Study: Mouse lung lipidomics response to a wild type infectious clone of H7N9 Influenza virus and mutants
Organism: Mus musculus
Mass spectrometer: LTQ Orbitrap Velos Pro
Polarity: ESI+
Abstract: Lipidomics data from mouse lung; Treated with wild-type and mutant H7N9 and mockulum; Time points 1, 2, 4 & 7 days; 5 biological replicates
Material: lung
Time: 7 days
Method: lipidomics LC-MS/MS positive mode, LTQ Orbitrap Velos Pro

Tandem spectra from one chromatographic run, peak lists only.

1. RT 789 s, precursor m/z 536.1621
299.0600 100
281.0495 78
149.0440 59
184.0721 45
415.0343 37
344.9743 28
221.0828 14
167.0543 14
359.0269 14
417.8547 12
341.0158 10
223.0623 10
326.9637 8
476.8683 8
239.0937 6
225.0415 6
147.0648 4
320.9181 4
358.8424 4
355.0663 3
283.0293 2

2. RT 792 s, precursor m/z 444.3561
426.2723 100
399.2729 97
385.3264 90
381.2289 83
240.2410 77
384.2772 68
239.2065 60
427.1809 54
145.0150 45
241.2711 38
222.1547 36
247.2285 28
145.9626 25
221.1306 22
264.1598 19
265.1522 18
146.9779 18
151.0085 17
283.2075 17
246.2610 16
363.2508 16
144.0833 14
137.1042 14
282.2742 13
284.2303 12
367.3015 12
245.1823 10
273.1176 10

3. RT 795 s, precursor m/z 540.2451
495.1879 100
439.1257 60
369.1809 38
313.1185 17
181.0248 6
283.1079 6
179.0459 4
195.0407 3
383.0639 3
209.0564 2

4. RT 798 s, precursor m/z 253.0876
235.1776 100
195.0172 30
211.0417 28
207.2644 13
197.1960 13
217.2447 12
236.0466 10
193.0924 10
179.2165 8
177.0221 5
169.1125 4
137.1677 4
225.2032 4
165.1862 4
151.1198 3
189.1769 3
113.0816 3
141.0683 3
221.2495 3
125.0877 2
191.1857 2

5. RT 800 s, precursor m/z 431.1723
320.9608 100
375.0876 85
335.1577 81
343.0189 78
318.9267 59
271.1661 28
413.2394 22
341.9924 22
237.1099 14
386.2554 12
215.0056 12
353.2131 11
368.3033 10
340.8781 10
208.9930 10
279.1871 9
311.2710 9
241.1808 8
210.8669 7
321.9370 6
412.2353 5
385.2685 4
277.2297 4
414.2441 4
375.9427 4
371.1522 3
320.0864 3
367.3802 3

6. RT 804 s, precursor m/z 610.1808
184.0722 100
355.0679 92
285.0081 24
221.0830 24
299.0601 18
149.0440 14
281.0497 13
239.0935 12
400.9825 11
415.0344 8
418.9933 6
344.9744 5
266.9973 5
167.0543 3
225.0406 2
489.0523 2

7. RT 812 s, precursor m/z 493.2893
475.4056 100
339.3266 49
448.2130 17
419.3200 9
476.2737 9
435.4026 8
484.2884 6
415.2868 5
261.2654 5
155.1793 4
449.3450 4
484.9664 4
430.3229 4
433.2429 3
377.3681 3
464.8838 3
184.0825 3
431.6557 2
358.2284 2

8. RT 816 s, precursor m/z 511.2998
493.3330 100
339.3073 57
466.3676 48
475.3983 34
465.4568 33
453.3354 28
494.4616 18
467.3039 16
445.6915 13
502.4688 12
447.9008 11
448.8086 10
503.3539 10
479.3584 9
421.0010 8
481.2042 8
195.0374 7
451.0857 7
463.4525 7
394.6597 6
184.2077 6
225.0922 6
505.2780 6
283.1359 6
383.6653 6
255.2669 6
375.1183 5
381.3883 5

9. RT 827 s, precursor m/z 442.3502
239.1850 100
397.3033 78
383.2771 71
144.9743 38
221.2066 36
263.2235 24
424.3170 24
245.1950 21
271.1541 20
379.3213 15
365.2640 11
425.3919 9
281.2072 9
151.1175 8
137.0627 8
270.2408 7
144.1317 7
109.0599 7
123.1462 6
299.3049 6
242.1375 6
179.1631 6
165.1325 5
161.1901 5
189.1327 5
382.3483 5
97.1172 4
175.1676 4

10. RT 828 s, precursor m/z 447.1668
335.1414 100
391.1043 87
431.0940 37
279.1075 24
271.1837 18
223.1126 11
258.9861 10
215.0742 10
289.0986 8
141.1252 6
241.0888 5
429.3435 4
307.2260 3
176.9943 3
391.9027 3
159.0043 3
387.2511 3
243.2176 3
430.4091 2

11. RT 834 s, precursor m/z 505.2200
487.3228 100
488.3773 87
445.3227 23
486.5186 16
444.6709 15
364.3233 13
446.2895 10
273.2311 9
459.3907 9
283.0919 8
417.2434 8
362.2526 7
447.3175 6
469.4446 6
485.3626 6
461.3462 5
281.0866 5
442.2379 5
341.3438 4
375.3693 4
473.2617 3
460.2676 3
449.2049 3
185.0741 3
410.4535 3
494.0406 3
424.3131 2
489.1810 2

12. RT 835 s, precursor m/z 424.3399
407.3690 100
406.2759 80
245.2302 70
379.3486 70
365.3140 67
263.2513 63
255.2725 37
361.2697 37
269.1367 35
283.2173 31
309.2150 29
161.1550 25
175.2248 25
189.0909 24
295.2637 18
165.1350 17
179.2119 17
253.1843 16
281.1577 15
153.1082 15
111.1275 15
151.1490 15
147.0200 15
157.0365 14
207.1326 13
241.2913 13
123.0942 13
167.0659 12

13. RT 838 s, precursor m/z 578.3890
560.3564 100
437.3150 69
520.2702 66
561.3486 27
184.0380 25
448.3904 25
524.9294 24
533.3103 22
519.3277 20
562.9514 16
441.3993 15
532.5380 14
542.5135 14
520.8949 14
480.4155 13
251.7410 11
324.2497 11
521.8840 11
479.2353 11
364.2036 11
282.0546 10
543.3765 10
497.2609 10
457.2050 9
536.2420 9
343.1707 9
518.2278 9
265.1846 9

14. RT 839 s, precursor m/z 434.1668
389.0181 100
322.8963 75
371.2451 60
416.2920 51
415.2827 23
417.3405 23
297.1550 22
324.9731 19
322.0487 18
320.9742 17
353.3134 17
290.1758 15
169.0514 14
374.1515 11
323.8768 11
208.8402 10
345.9897 9
355.2669 9
210.9932 9
375.6965 9
425.6513 8
376.3900 7
335.3378 7
389.8542 7
311.2195 6
399.3828 6
159.2091 6
276.2745 6

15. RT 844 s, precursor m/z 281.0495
263.1871 100
245.2807 24
235.2094 17
264.2960 8
239.1751 6
207.1673 6
193.1889 4
221.1473 4
165.1519 4
151.0956 4
163.1770 4
217.1508 4
253.1933 3
113.1113 3
153.1349 3
137.0862 3
169.1593 3
222.8316 3
237.2964 3
149.1285 2
111.0525 2
181.1648 2
105.0026 2

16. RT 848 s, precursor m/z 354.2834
103.0620 100
175.0830 70
337.2273 34
267.0204 26
309.2497 4

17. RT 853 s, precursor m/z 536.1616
299.0601 100
281.0496 70
149.0440 56
415.0343 40
344.9742 25
184.0722 21
359.0264 16
417.8551 14
167.0543 12
221.0830 12
476.8682 10
223.0620 10
195.0017 10
341.0161 8
326.9638 6
239.0932 5
225.0421 5
147.0649 4
341.3031 4
320.9169 4
104.1064 3
176.9913 3
355.0678 3
358.8417 3
302.9078 2

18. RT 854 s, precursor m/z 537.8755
419.8499 100
478.8624 46
322.9127 40
360.8369 27
304.9022 24
263.8995 15
299.0600 14
149.0439 13
281.0493 10
300.0604 10
453.8539 10
184.0719 10
394.8424 10
436.8530 8
435.8445 8
301.0567 8
282.0499 7
283.0474 6
281.9098 5
345.9748 4
376.8298 4
346.9715 4
344.9752 3
417.0305 3
416.0347 3
150.0432 3
167.0546 3
377.8392 3

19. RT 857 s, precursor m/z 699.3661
681.5697 100
654.5369 81
601.6546 32
612.3037 28
558.4745 27
690.9432 27
682.3530 24
638.3284 21
508.4109 20
667.5207 19
221.0203 19
496.3691 18
493.5233 17
636.3903 17
639.3477 17
640.3106 16
548.3583 16
580.7665 16
430.3125 16
517.9417 15
467.3375 15
491.4244 15
351.1977 14
653.5757 14
514.3942 14
480.4397 14
439.2254 14
637.4714 13

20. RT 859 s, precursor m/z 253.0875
235.1785 100
211.0251 62
195.0446 31
193.0749 20
207.2644 17
217.1732 12
169.1274 7
127.1035 5
165.1940 4
225.1438 4
197.2172 4
209.0591 4
218.1840 4
153.1670 3
139.1116 3
235.9775 3
210.0985 3
176.9539 2
244.3084 2
155.0187 2

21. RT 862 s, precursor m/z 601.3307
584.5463 100
583.3605 88
520.4081 23
556.4895 17
538.5927 16
516.3342 16
341.2517 15
573.3545 14
543.0155 12
416.3021 11
540.4913 11
195.1315 10
527.4042 9
558.1495 9
397.1051 9
468.1419 8
429.4282 8
384.3681 8
428.7795 8
465.5091 8
585.5751 7
459.3105 7
438.3612 7
541.3744 7
514.2534 7
543.6749 7
570.2482 7
260.8653 6

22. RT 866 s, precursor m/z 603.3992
545.3334 100
585.4080 19
503.1973 10
263.2185 3
540.5146 3
487.3820 3
586.3161 3
542.6329 3
504.0204 2
319.2374 2
527.3948 2
341.4024 2
567.2245 2
347.2838 2

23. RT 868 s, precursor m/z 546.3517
184.0641 100
528.3733 91
529.3969 42
361.3315 5

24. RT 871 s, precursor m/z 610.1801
184.0722 100
355.0678 68
285.0080 22
221.0829 18
299.0601 13
281.0496 12
149.0440 10
239.0933 10
415.0341 7
400.9821 7
418.9928 5
425.3239 4
266.9973 3
344.9750 3

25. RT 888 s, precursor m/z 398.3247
339.2469 100
398.3196 51
353.2892 22
380.2765 11
85.0870 9
335.3071 9
237.2323 8
340.2693 7
381.3456 7
272.1407 6
271.1523 6
227.1629 5
299.2620 5
255.1628 4
338.2770 4
147.1095 3
285.3373 2
269.2310 2
336.1667 2
219.1899 2

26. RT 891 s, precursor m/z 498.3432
184.0722 100
185.0758 41
186.0766 33
104.1064 7
480.3324 2
124.9992 2

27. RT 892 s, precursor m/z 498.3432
480.4302 100
184.0530 73
185.0434 35
186.0777 25
479.4143 5
478.4017 3
453.4365 3
481.4439 3
435.3405 2

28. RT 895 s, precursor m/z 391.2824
279.0730 100
148.9486 79
113.0606 29
166.9495 21
261.0704 19
373.2851 6
328.1569 2

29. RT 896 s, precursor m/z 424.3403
407.3033 100
406.3225 25
379.3101 23
245.2498 20
230.1841 14
361.2114 12
365.3427 9
283.1872 8
263.1858 7
255.1888 7
189.1449 6
269.1498 6
157.0487 5
295.1095 5
179.1780 5
267.2063 4
309.2020 4
241.1435 3
161.0695 3
111.0614 3
121.1349 3
175.1086 3
193.0934 3
207.1425 3
347.2034 3
407.9654 2
227.1862 2
109.1402 2

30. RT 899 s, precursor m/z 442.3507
397.3057 100
271.1180 25
424.3842 11
379.2167 10
425.2753 9
239.1988 6
242.1680 5
383.2975 5
145.0301 4
245.1971 3
398.2015 3
395.8887 3
361.3832 2

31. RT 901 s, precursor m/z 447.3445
431.0885 100
289.0964 43
141.1022 31
307.1447 18
391.3140 8
99.1282 5
353.2137 5
183.1002 4
428.7584 4
149.0212 3
389.4413 3
343.0240 3
402.3660 2
432.0356 2

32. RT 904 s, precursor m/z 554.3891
496.3504 100
509.3746 81
413.3465 39
491.3550 31
536.3212 31
537.4863 26
327.2144 10
498.1205 9
473.2269 7
526.0559 7
283.9732 4
424.3335 4
391.7188 4
255.3228 4
455.5287 4
524.3253 3
478.2702 3
449.3359 3
494.4787 3
487.4151 3
419.3182 3
322.1495 3
221.1332 3
508.5457 3
417.3022 3
431.3850 2
471.3018 2
511.4578 2

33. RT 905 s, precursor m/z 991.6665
496.3815 100
478.3612 13
679.4557 11
510.4540 8
496.9927 5

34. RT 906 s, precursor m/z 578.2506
321.9934 100
560.2979 78
267.9259 13
518.4225 12
488.2672 9
293.9548 8
249.9667 6
449.2795 6
561.2620 6
520.3687 4
323.9955 4
437.3725 4
278.0320 4
504.0821 3
501.2279 3
262.9581 3
322.8307 3
184.0467 3
457.3650 2
532.4827 2
533.3911 2

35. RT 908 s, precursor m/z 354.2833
103.0791 100
175.0845 75
337.2451 37
267.0058 15
336.3208 8
309.2843 5
308.2645 3

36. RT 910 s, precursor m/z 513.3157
496.3332 100
495.3495 86
468.4693 47
482.4758 27
450.4355 27
453.3027 22
497.2720 17
455.3703 17
457.2293 15
481.6689 14
454.2440 13
375.0391 12
449.4314 12
452.0648 12
194.9892 9
185.0669 9
477.4308 9
381.1998 8
425.0029 8
504.0032 8
209.0212 8
237.0877 7
328.2334 7
325.0494 7
458.1532 7
437.1269 7
276.0900 6
235.2189 6

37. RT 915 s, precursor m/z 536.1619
299.0601 100
281.0495 82
149.0440 58
415.0341 49
195.0015 26
344.9742 23
417.8546 16
359.0266 16
476.8672 15
341.3028 13
167.0543 12
223.0620 12
341.0160 11
176.9912 11
221.0828 11
395.2771 7
326.9639 6
239.0930 6
147.0646 4
320.9178 4
443.2520 4
358.8415 4
225.0414 4
342.3069 4
184.0720 3
355.0690 3
269.0384 3
302.9065 3

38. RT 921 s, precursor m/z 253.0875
235.1317 100
211.0147 54
195.0078 48
193.0669 23
217.2301 21
207.1519 15
197.0203 15
236.0222 13
109.1259 6
179.0829 4
169.0156 4
151.0966 4
189.2175 3
155.1338 3
211.9442 3
139.0198 3
175.0819 2
123.1069 2
137.0459 2
147.1576 2
177.0223 2

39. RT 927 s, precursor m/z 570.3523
552.3977 100
553.4664 41
183.9902 20
385.2610 6
419.4041 4
273.2794 3
371.2855 3
507.3961 3

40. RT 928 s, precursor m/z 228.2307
210.1618 100
211.1401 58
192.1322 17
183.1440 12
200.2452 11
193.2132 10
196.1606 9
186.1883 8
128.1289 8
168.1295 8
182.2097 7
175.1209 7
102.1416 6
133.1069 6
85.1089 5
119.0950 4
185.0255 4
111.0813 3
140.9690 3
142.1723 3
158.1299 3
154.0836 2

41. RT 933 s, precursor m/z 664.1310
621.5511 100
646.5606 83
607.5603 71
647.5458 65
184.0797 57
608.4839 46
645.5123 43
523.4484 42
479.3798 28
518.4469 25
632.5059 15
552.4515 13
566.3229 13
604.6512 11
618.6294 11
629.5110 10
620.4467 10
605.4932 9
603.6863 9
227.1915 8
478.3963 8
628.4243 8
481.0862 8
570.1707 7
619.5156 7
469.0034 6
583.3320 6
601.4702 6

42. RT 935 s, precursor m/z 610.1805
184.0721 100
355.0676 78
285.0079 26
221.0828 23
299.0599 18
281.0496 13
149.0439 13
239.0932 11
400.9825 9
415.0351 8
418.9935 6
344.9740 4
266.9973 4
425.3227 4
167.0540 3

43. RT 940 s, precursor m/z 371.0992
195.0348 100
355.0679 20
285.0081 18
116.9674 16
329.0057 11
310.9955 9
268.9483 8
353.0417 4
266.9976 3
159.0139 2

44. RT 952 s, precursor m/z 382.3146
103.0319 100
175.0115 54
364.2369 35
337.2646 27
365.3007 21
339.4096 6
329.2934 5
322.2300 5
346.2979 5
324.2910 4
340.3177 4
336.2684 3
139.0360 3
354.3041 3
265.2139 3
366.4146 3
258.0725 2
224.1245 2
318.3724 2

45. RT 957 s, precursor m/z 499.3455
481.3449 100
480.3937 37
184.0110 18
186.0127 12
184.9905 10
479.3439 9
104.0765 7
482.1023 6
105.0583 3
187.0874 2

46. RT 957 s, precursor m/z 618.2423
185.0969 100
104.1065 34
226.0127 31
184.0721 25
618.2430 25
305.9787 24
574.3996 20
478.3259 18
288.9760 13
457.2298 11
346.0099 4
206.0540 3
515.3270 3
102.0908 3
166.9398 3
186.1046 3
146.9807 2
229.0869 2
289.9837 2
135.0798 2

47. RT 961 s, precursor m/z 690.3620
184.0720 100
507.3260 61
631.3178 31
104.1062 12
313.2721 8
341.3061 7
667.3811 4
475.1856 4
353.1889 4
244.9086 4
261.9532 4
609.7759 4
350.3311 4
142.8176 4
233.9129 4
121.0995 3
360.1797 3

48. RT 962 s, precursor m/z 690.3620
496.3601 100
631.4488 13
672.4203 10
505.3741 7
549.4100 2

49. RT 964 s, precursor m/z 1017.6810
184.0721 100
496.3364 22
104.1065 18
522.3520 5
478.3262 5

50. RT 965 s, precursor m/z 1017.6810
522.4084 100
496.3945 88
625.4951 40
478.4113 17
504.4044 10
510.4009 8
679.5042 7
536.4316 7
497.0739 6
523.3633 3
958.8080 3
521.6293 2

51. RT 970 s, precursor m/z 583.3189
184.0721 100
185.0760 35
186.0764 32
314.2762 12
313.2725 6
155.0094 6
187.0803 6
448.9273 3
385.4156 2
549.9850 2
91.0411 2
95.9714 2
400.9152 2
272.8463 2
90.9462 2
